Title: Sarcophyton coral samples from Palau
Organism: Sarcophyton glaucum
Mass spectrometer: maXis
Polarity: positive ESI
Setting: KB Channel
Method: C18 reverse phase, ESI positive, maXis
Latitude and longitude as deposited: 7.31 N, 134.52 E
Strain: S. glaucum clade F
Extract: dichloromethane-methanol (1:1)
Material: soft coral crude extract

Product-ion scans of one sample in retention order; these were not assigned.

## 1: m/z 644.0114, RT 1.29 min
[107.0545,577]; [323.1870,862]; [324.1889,623]; [325.2014,10000]; [326.2050,2223]; [327.1809,1338]; [327.2184,9922]; [328.2278,1985]; [329.2033,916]; [337.1693,623]
[339.1819,2300]; [340.1815,823]; [341.2002,9810]; [342.2011,2131]; [343.1768,538]; [343.2161,1169]; [344.2134,508]; [357.1947,1277]; [359.1888,977]; [436.9649,531]
[602.0195,2384]; [603.0291,638]; [622.0329,877]; [637.9720,654]; [644.0090,6699]

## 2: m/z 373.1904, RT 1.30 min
[105.0400,615]; [118.9533,637]; [147.1035,712]; [148.9902,637]; [243.9236,897]; [245.9191,1030]; [247.9176,1460]; [270.9607,645]; [276.9635,615]; [288.9676,808]
[289.9723,682]; [290.9151,756]; [297.9791,941]; [299.9759,742]; [329.1665,712]; [331.9447,1089]; [335.9286,912]; [355.1802,2410]; [355.9354,1053]; [357.1922,1742]
[371.1797,1942]; [373.1900,10000]

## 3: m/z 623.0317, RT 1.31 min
[269.9233,357]; [289.9305,503]; [290.9156,384]; [291.9267,356]; [329.9488,355]; [331.9439,997]; [333.9401,362]; [351.9512,725]; [353.9476,387]; [393.9638,1815]
[395.9586,381]; [413.9699,1271]; [415.9672,1236]; [455.9828,1640]; [457.9784,490]; [475.9898,1636]; [477.9850,3079]; [540.0039,8140]; [541.0071,978]; [558.0154,2686]
[623.0316,10000]

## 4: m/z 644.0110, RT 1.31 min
[273.0489,562]; [291.1457,1038]; [293.1470,762]; [323.1874,531]; [325.2020,8594]; [326.2062,3301]; [327.1833,1492]; [327.2197,10000]; [328.2221,3430]; [329.2241,931]
[339.1814,6138]; [340.1820,1384]; [341.1997,6831]; [342.2005,754]; [343.2137,1293]; [355.1458,577]; [355.2094,700]; [370.8871,646]; [375.2119,630]; [377.1529,731]
[496.9677,508]; [540.0031,615]; [602.0167,4761]; [622.0322,554]; [644.0093,6406]

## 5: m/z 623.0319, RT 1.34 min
[269.9231,359]; [289.9299,525]; [331.9433,1068]; [351.9510,637]; [353.9467,467]; [373.9567,379]; [393.9631,1883]; [395.9605,360]; [413.9710,1313]; [415.9666,1148]
[455.9830,1606]; [457.9789,488]; [475.9896,1936]; [477.9852,3012]; [478.9819,393]; [540.0036,8448]; [541.0070,1042]; [558.0158,2764]; [623.0318,10000]

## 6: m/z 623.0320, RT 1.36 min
[269.9231,409]; [287.9359,352]; [289.9311,547]; [291.9257,367]; [329.9464,358]; [331.9437,1009]; [333.9388,351]; [351.9512,675]; [353.9476,372]; [393.9634,1824]
[395.9573,353]; [413.9706,1268]; [415.9666,1171]; [455.9824,1831]; [457.9793,586]; [475.9902,2059]; [477.9855,3359]; [478.9814,366]; [540.0039,8674]; [541.0063,1169]
[558.0157,2734]; [559.0182,414]; [623.0321,10000]

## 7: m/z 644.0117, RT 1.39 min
[310.9876,411]; [311.1823,595]; [315.1547,430]; [323.1853,804]; [324.1869,632]; [325.2040,10000]; [326.2055,2487]; [327.2203,6392]; [328.2236,1313]; [331.1498,522]
[339.1802,3677]; [340.1898,1418]; [341.1587,645]; [341.1993,5391]; [342.2002,1271]; [343.2058,1118]; [356.1836,424]; [357.1970,859]; [358.2037,571]; [373.1995,497]
[420.4413,497]; [455.9771,430]; [511.0536,430]; [582.0123,491]; [602.0237,3530]; [603.0329,737]; [622.0273,712]; [644.0134,4978]

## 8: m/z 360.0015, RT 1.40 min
[95.0510,1999]; [133.0751,2940]; [143.0641,2094]; [181.0840,1576]; [199.1280,1600]; [217.1046,1811]; [341.1679,2141]; [341.1924,1787]; [357.1966,10000]; [358.1990,3859]

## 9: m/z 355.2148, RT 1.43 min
[93.0377,488]; [105.0416,475]; [133.0754,488]; [149.0701,804]; [171.0943,701]; [174.9668,529]; [199.1271,482]; [265.1148,529]; [266.8924,626]; [355.2143,10000]

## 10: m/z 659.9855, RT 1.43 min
[104.0780,480]; [214.9025,466]; [295.1059,515]; [311.1996,473]; [323.1818,551]; [325.2025,607]; [327.2182,1179]; [339.1822,2457]; [340.1822,1370]; [341.1608,961]
[341.1984,10000]; [342.1997,1681]; [343.1690,847]; [343.2148,3000]; [344.2212,791]; [345.2251,1172]; [355.1804,2104]; [355.2150,4111]; [356.1818,685]; [356.2202,1392]
[357.1959,3799]; [358.1959,706]; [359.2147,1561]; [361.2250,1843]; [373.1901,649]; [534.9078,572]; [602.0190,1285]; [622.0280,826]

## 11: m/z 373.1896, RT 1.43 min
[58.9242,672]; [100.9412,665]; [129.9147,736]; [143.0596,643]; [195.1005,657]; [247.9172,872]; [265.9275,1086]; [267.9254,829]; [271.9229,829]; [276.9717,1144]
[285.9783,608]; [296.9239,572]; [297.9792,886]; [353.9632,629]; [371.1758,1680]; [371.2212,872]; [373.1883,10000]

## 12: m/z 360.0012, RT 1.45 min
[105.0434,3625]; [107.0568,3938]; [120.9470,2578]; [121.0377,2718]; [150.0501,2718]; [159.0564,2405]; [161.1062,2614]; [162.9802,2578]; [169.0838,2300]; [171.0941,5820]
[173.1073,2753]; [185.1163,2927]; [214.8993,2545]; [217.1450,2858]; [224.9207,2614]; [227.1244,2578]; [239.1640,2334]; [259.0692,2684]; [267.2042,3171]; [285.8930,2370]
[309.9201,2474]; [338.8963,4042]; [342.1835,2474]; [343.1813,2789]; [357.1920,6863]; [358.2053,10000]

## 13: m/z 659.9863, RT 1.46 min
[216.0600,537]; [325.2119,696]; [326.1984,731]; [327.2200,524]; [339.1819,3157]; [341.2006,10000]; [342.1534,524]; [342.2035,1578]; [343.1748,1240]; [343.2115,3486]
[344.1794,565]; [344.2214,606]; [345.1823,765]; [345.2279,875]; [355.1758,2115]; [355.2109,4106]; [356.1788,1130]; [356.2221,1206]; [357.1950,2729]; [358.1976,827]
[359.2098,1799]; [389.1516,475]; [421.7040,462]; [447.8780,455]; [602.0243,1310]; [622.0236,1124]

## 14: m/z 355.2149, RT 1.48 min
[105.0422,472]; [131.0577,592]; [135.0920,611]; [138.9827,428]; [145.0384,428]; [145.0742,542]; [169.0776,548]; [313.1717,472]; [355.2148,10000]

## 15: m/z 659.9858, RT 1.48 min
[294.9482,503]; [318.8627,445]; [325.2079,1405]; [326.2119,516]; [327.1872,703]; [327.2255,993]; [329.0799,458]; [339.1810,1735]; [340.1839,1650]; [341.1977,10000]
[342.2017,3120]; [343.1801,819]; [343.2145,2844]; [344.1854,516]; [344.2215,651]; [345.2296,645]; [355.2134,3398]; [356.1791,961]; [356.2196,1354]; [357.1924,3906]
[358.1940,935]; [359.2108,1960]; [373.1942,477]; [528.7686,509]; [602.0134,877]; [622.0222,638]

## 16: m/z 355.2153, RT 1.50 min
[79.9909,498]; [168.9193,446]; [197.0821,433]; [220.9209,453]; [239.0817,466]; [269.0766,459]; [313.1993,525]; [339.1791,433]; [355.2143,10000]

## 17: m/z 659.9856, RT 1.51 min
[323.1828,760]; [325.2015,2347]; [327.2177,1247]; [328.2216,1328]; [339.1819,2007]; [340.1924,849]; [341.1570,768]; [341.1980,10000]; [341.2427,1403]; [342.2008,2952]
[343.2150,3291]; [344.2174,1727]; [345.1609,539]; [345.2276,2007]; [355.1761,1830]; [355.2102,2251]; [356.1826,1860]; [356.2190,938]; [357.1639,576]; [357.1957,3896]
[359.1732,709]; [359.2089,2155]; [361.2261,649]; [373.1817,620]; [387.1851,568]; [575.4361,561]; [602.0141,959]; [622.0339,671]

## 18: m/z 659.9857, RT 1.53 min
[185.1111,677]; [323.1899,836]; [325.2025,2676]; [326.2080,1998]; [327.2182,2150]; [328.2162,971]; [339.1812,2595]; [340.1853,1696]; [341.1982,10000]; [342.2014,2993]
[343.1783,2086]; [343.2130,3367]; [344.2256,844]; [345.1504,732]; [345.2322,1075]; [346.2292,613]; [355.1806,1879]; [355.2151,1815]; [356.2181,1967]; [357.1949,3511]
[358.2012,764]; [359.1977,1600]; [360.2187,796]; [361.2217,1130]; [387.1923,701]; [417.1707,685]; [602.0255,947]; [622.0353,1711]

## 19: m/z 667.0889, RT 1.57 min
[325.1957,430]; [333.1544,975]; [339.1888,1016]; [353.1688,743]; [353.2083,441]; [355.1837,1899]; [355.2166,6499]; [356.2204,523]; [357.1904,760]; [369.1970,691]
[371.1807,447]; [514.8413,482]; [540.0051,697]; [582.0146,569]; [622.0298,10000]; [623.0293,2096]; [624.0518,406]

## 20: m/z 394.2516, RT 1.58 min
[109.0713,1324]; [123.0532,1059]; [125.0675,1367]; [149.0706,1194]; [151.0515,2808]; [163.0533,1663]; [165.0682,6011]; [175.0523,2783]; [177.0694,3503]; [189.0716,2439]
[191.0875,1539]; [201.0679,1891]; [203.0877,3923]; [205.1035,1614]; [215.0858,1608]; [256.1284,1102]; [271.1584,2401]; [273.1683,1879]; [275.1502,1274]; [283.1514,1749]
[299.1475,2026]; [301.1642,1317]; [331.1800,4568]; [332.1858,1891]; [333.1935,2148]; [376.2396,10000]; [377.2470,1478]; [394.2482,2507]

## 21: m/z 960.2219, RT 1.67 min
[325.1999,637]; [339.1824,5688]; [340.1837,809]; [341.1976,7524]; [342.2027,1503]; [343.2147,526]; [357.1953,1047]; [622.0199,552]; [644.0112,10000]; [645.0119,1343]

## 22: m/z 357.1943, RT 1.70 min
[93.0383,739]; [145.0747,701]; [339.1826,10000]; [340.1846,1450]; [355.1823,1620]; [355.2161,3953]; [357.1962,7651]

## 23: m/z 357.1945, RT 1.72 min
[339.1846,10000]; [340.1866,1959]; [341.1957,545]; [355.1749,1318]; [355.2137,3665]; [357.1942,8491]

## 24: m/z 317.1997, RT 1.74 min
[91.0220,4131]; [93.0375,4583]; [105.0397,10000]; [107.0559,8262]; [109.0717,3723]; [119.0577,8091]; [121.0735,3464]; [131.0585,6216]; [133.0750,8862]; [135.0897,4082]
[143.0597,4778]; [145.0753,6250]; [147.0916,5908]; [149.0719,3276]; [155.0623,2983]; [157.0770,5825]; [159.0932,5854]; [161.0716,5889]; [169.0780,4236]; [171.0948,7603]
[173.0727,3149]; [173.1096,4893]; [175.0899,3420]; [183.0950,3298]; [185.1125,3872]; [197.1121,5396]; [209.1149,2908]; [215.1249,2979]

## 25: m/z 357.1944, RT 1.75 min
[217.0583,430]; [339.1826,10000]; [340.1858,2179]; [355.1721,950]; [355.2166,4822]; [357.1947,6025]

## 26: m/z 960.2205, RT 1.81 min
[325.2021,825]; [339.1825,4607]; [340.1884,1099]; [341.1980,6660]; [342.2000,1133]; [343.2141,768]; [355.1777,647]; [357.1924,1285]; [644.0105,10000]; [645.0129,1355]

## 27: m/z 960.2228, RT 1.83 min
[325.2018,953]; [339.1826,5625]; [340.1885,1429]; [341.1989,8462]; [342.2006,1533]; [343.2096,667]; [357.1935,1180]; [359.2141,417]; [622.0391,581]; [644.0116,10000]
[645.0149,1547]

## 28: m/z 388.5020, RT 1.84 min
[96.9673,691]; [121.0745,889]; [131.0634,833]; [135.0529,1031]; [159.0980,965]; [173.1119,653]; [177.0685,851]; [183.0125,719]; [219.0516,681]; [285.1775,918]
[294.8889,833]; [313.1976,1069]; [326.2059,748]; [330.9081,757]; [331.1417,3831]; [339.1841,10000]; [340.1857,2942]; [341.1658,1362]; [342.1731,1268]; [355.1797,984]
[357.1938,5527]; [358.1929,984]; [359.1787,6035]; [360.1855,1448]; [369.1665,965]; [371.1782,2366]; [386.1652,1041]; [386.2301,1826]

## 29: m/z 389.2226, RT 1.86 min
[98.9607,234]; [121.0747,360]; [135.0521,291]; [177.0663,1736]; [178.0684,231]; [189.0198,218]; [210.9575,231]; [213.0605,250]; [228.1640,303]; [243.0780,224]
[285.1665,243]; [294.8893,291]; [325.1406,250]; [329.1645,433]; [331.1424,1543]; [339.1830,4729]; [340.1875,885]; [341.1732,762]; [343.1901,240]; [357.1952,2795]
[358.1987,768]; [359.1811,471]; [371.1796,414]; [371.2078,360]; [373.1650,224]; [387.1767,654]; [387.2054,654]; [389.2224,10000]

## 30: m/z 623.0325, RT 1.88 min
[269.9228,368]; [289.9291,603]; [291.9257,344]; [331.9440,962]; [351.9502,715]; [353.9467,408]; [393.9628,1746]; [413.9705,1258]; [415.9663,1200]; [455.9827,1810]
[457.9793,539]; [475.9898,1739]; [477.9851,3255]; [478.9796,424]; [540.0039,8276]; [541.0065,882]; [558.0153,2657]; [623.0316,10000]

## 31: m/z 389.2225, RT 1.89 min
[177.0662,5415]; [207.0795,1289]; [253.1201,233]; [331.1428,1149]; [339.1829,4771]; [340.1861,922]; [341.1738,351]; [357.1946,3984]; [358.1996,448]; [359.1773,603]
[360.1850,271]; [371.2172,319]; [373.1966,246]; [387.1718,651]; [387.2117,239]; [389.2223,10000]

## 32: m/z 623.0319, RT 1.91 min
[269.9231,393]; [289.9301,583]; [290.9142,365]; [331.9432,1038]; [351.9510,723]; [353.9475,480]; [393.9631,1947]; [395.9602,400]; [413.9698,1337]; [415.9660,1191]
[455.9829,1720]; [457.9789,600]; [475.9893,1931]; [477.9852,3116]; [478.9833,460]; [540.0043,8641]; [541.0067,909]; [558.0151,2791]; [623.0321,10000]

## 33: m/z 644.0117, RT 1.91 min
[304.8990,566]; [325.2051,10000]; [326.2061,4170]; [327.0002,573]; [327.2188,8848]; [328.2224,1934]; [329.1221,750]; [331.1407,1412]; [333.1487,618]; [339.1815,3904]
[340.1805,522]; [341.1973,8345]; [342.2075,816]; [343.2131,1493]; [344.2152,618]; [355.2154,1044]; [357.1944,1559]; [540.0017,714]; [602.0239,3074]; [603.0356,919]
[622.0291,1161]; [644.0126,6060]

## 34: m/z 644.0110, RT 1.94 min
[264.8793,556]; [296.9370,439]; [323.1942,808]; [325.2024,7910]; [326.2046,2761]; [327.1534,530]; [327.1822,860]; [327.2177,10000]; [328.2226,2593]; [329.2275,782]
[331.1414,569]; [339.1825,4131]; [340.1881,1707]; [341.1976,7012]; [342.2049,866]; [343.2088,763]; [346.1707,465]; [357.1923,840]; [359.1898,530]; [582.0217,666]
[602.0273,3833]; [622.0295,1035]; [623.0335,517]; [644.0121,7031]

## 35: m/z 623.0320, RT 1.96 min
[269.9231,368]; [289.9316,516]; [291.9272,367]; [331.9428,838]; [351.9506,603]; [353.9459,446]; [393.9625,1966]; [413.9707,1279]; [415.9656,1124]; [455.9827,1375]
[457.9793,478]; [475.9887,1764]; [477.9850,3514]; [478.9850,469]; [540.0044,8464]; [541.0062,958]; [558.0144,2675]; [623.0320,10000]

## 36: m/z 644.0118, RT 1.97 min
[315.1447,702]; [323.1923,695]; [325.2046,8330]; [326.2078,1346]; [327.2189,10000]; [328.2221,2410]; [331.1363,521]; [333.1233,550]; [339.1841,5000]; [340.1925,1614]
[341.1971,5537]; [342.1942,775]; [343.2138,1288]; [357.1950,861]; [460.4258,478]; [562.0132,586]; [582.0032,572]; [602.0260,4031]; [603.0204,912]; [622.0303,1093]
[644.0112,5288]

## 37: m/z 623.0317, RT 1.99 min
[289.9306,568]; [331.9431,848]; [351.9499,590]; [353.9476,353]; [393.9641,1643]; [413.9697,1018]; [415.9655,994]; [455.9825,1685]; [457.9794,553]; [475.9895,1807]
[477.9850,2939]; [540.0037,8269]; [541.0053,865]; [558.0154,2562]; [623.0323,10000]

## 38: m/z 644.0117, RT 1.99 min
[232.9186,522]; [295.1459,552]; [311.1826,793]; [323.1826,1345]; [325.2028,8442]; [326.2038,2615]; [327.1813,1277]; [327.2171,10000]; [328.2230,1866]; [329.2283,983]
[339.1838,2888]; [341.1960,7339]; [341.2374,620]; [342.2079,1700]; [343.1804,718]; [343.2250,559]; [346.9337,605]; [359.1870,552]; [401.2182,1300]; [442.0158,650]
[539.9995,831]; [562.0238,847]; [602.0217,3816]; [603.0312,1036]; [622.0294,847]; [644.0085,9004]

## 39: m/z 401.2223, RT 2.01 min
[115.9320,182]; [133.9442,101]; [197.1158,77]; [339.1813,165]; [341.1987,1774]; [342.2025,477]; [343.2053,78]; [357.1573,77]; [401.2222,10000]

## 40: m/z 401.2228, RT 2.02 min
[115.9315,207]; [133.9439,141]; [339.1869,70]; [341.1990,1508]; [342.2043,390]; [401.2228,10000]

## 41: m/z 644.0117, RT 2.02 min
[121.0716,541]; [325.2029,10000]; [326.2039,1403]; [327.2173,9297]; [328.2236,2527]; [339.1842,3420]; [340.1518,665]; [340.1848,976]; [341.1994,6753]; [342.2043,1862]
[343.1420,1017]; [343.1898,853]; [343.2133,1394]; [345.2310,706]; [357.1989,746]; [373.1979,574]; [391.8463,541]; [401.2277,2888]; [488.8888,681]; [493.1377,714]
[517.9895,599]; [542.0353,574]; [562.0114,902]; [582.0157,771]; [602.0267,5815]; [603.0232,976]; [622.0295,1559]; [644.0127,8140]

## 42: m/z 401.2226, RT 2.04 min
[115.9307,176]; [133.9429,90]; [339.1834,100]; [341.1977,1621]; [342.2029,381]; [401.2226,10000]

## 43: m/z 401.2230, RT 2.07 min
[115.9301,131]; [133.9434,91]; [341.1989,1285]; [342.2006,210]; [401.2229,10000]

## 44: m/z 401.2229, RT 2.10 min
[115.9314,175]; [133.9445,135]; [160.9015,58]; [339.1829,96]; [341.1979,1262]; [342.2014,193]; [343.2083,78]; [399.2074,73]; [401.2228,10000]

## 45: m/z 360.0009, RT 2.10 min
[95.0550,1358]; [107.0548,1496]; [121.0705,1614]; [135.0554,2363]; [135.0881,1417]; [157.0771,2893]; [161.1088,3820]; [173.1102,1358]; [185.1119,1516]; [188.0968,2047]
[188.8992,2223]; [197.1157,2264]; [199.1354,1653]; [213.1078,1712]; [219.1247,1890]; [229.1039,1338]; [244.9003,1634]; [283.1932,3288]; [301.2064,3288]; [315.1852,1614]
[339.1801,2105]; [340.1873,1792]; [341.1965,2755]; [357.1935,10000]; [358.1980,3897]

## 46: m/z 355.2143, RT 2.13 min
[84.9273,448]; [109.0358,468]; [135.0886,461]; [145.0738,489]; [159.0562,536]; [161.0678,489]; [165.0714,475]; [289.1575,550]; [339.1806,1411]; [355.2154,10000]

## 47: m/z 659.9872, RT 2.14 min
[171.9360,544]; [279.9693,601]; [325.2109,1178]; [327.1424,715]; [327.2243,1048]; [328.2208,1218]; [336.8935,739]; [337.1718,536]; [339.1831,3281]; [340.1884,1429]
[341.1972,10000]; [342.2015,2559]; [343.1805,2014]; [343.2118,3826]; [344.2239,764]; [355.1784,4028]; [355.2145,4094]; [356.1787,788]; [356.2104,901]; [357.1960,8042]
[358.1979,788]; [359.2127,1820]; [360.2081,682]; [363.2057,536]; [469.1870,561]; [539.9958,796]; [602.0222,1154]; [622.0247,788]

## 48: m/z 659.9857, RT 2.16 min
[228.9618,615]; [317.1651,517]; [325.1993,2024]; [326.1989,870]; [327.1873,690]; [327.2273,832]; [339.1857,4326]; [340.1828,862]; [341.1980,10000]; [342.2006,3523]
[343.1749,854]; [343.2152,4468]; [344.2182,1245]; [345.1940,570]; [352.9297,502]; [355.1754,1409]; [355.2129,3074]; [356.1798,1394]; [356.2206,959]; [357.1533,840]
[357.1941,7070]; [358.1973,1207]; [359.2094,2054]; [360.1942,495]; [361.2229,1192]; [387.1761,607]; [602.0165,1769]; [603.0298,682]

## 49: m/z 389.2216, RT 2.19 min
[97.0357,337]; [98.9418,362]; [107.0576,372]; [148.9901,402]; [149.0327,347]; [157.0811,441]; [224.1473,342]; [274.9307,392]; [315.1506,362]; [317.1605,352]
[327.1756,486]; [327.2193,421]; [330.9142,426]; [331.1520,406]; [339.1827,6689]; [340.1877,1512]; [343.1896,496]; [357.1974,2008]; [359.1805,1438]; [371.1749,1498]
[371.2127,486]; [372.1827,382]; [386.2743,327]; [387.1915,922]; [387.2843,530]; [389.2216,10000]

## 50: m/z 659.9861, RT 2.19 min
[250.9239,540]; [253.0552,702]; [311.1880,1153]; [325.1979,1847]; [327.1883,621]; [327.2198,1798]; [339.1808,5146]; [341.1364,556]; [341.1976,9595]; [342.1999,1919]
[343.1852,1420]; [343.2148,4233]; [344.2206,944]; [345.2281,992]; [347.1375,565]; [353.1537,613]; [355.0139,540]; [355.1794,1702]; [355.2143,2209]; [356.1912,1621]
[356.2256,1613]; [357.1922,10000]; [358.1966,1968]; [359.2139,2073]; [361.2231,992]; [389.2283,1040]; [602.0262,1089]; [622.0305,1460]

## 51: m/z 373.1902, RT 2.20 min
[100.9424,632]; [107.0556,1511]; [121.0704,828]; [229.9060,908]; [247.9191,1272]; [265.9355,560]; [270.9568,618]; [276.9712,800]; [287.9993,552]; [290.9286,596]
[331.9435,640]; [332.9246,625]; [339.1782,1860]; [343.1721,603]; [353.9434,727]; [355.1822,1010]; [355.9388,720]; [357.1938,662]; [371.1765,1235]; [371.2106,1148]
[373.1895,10000]
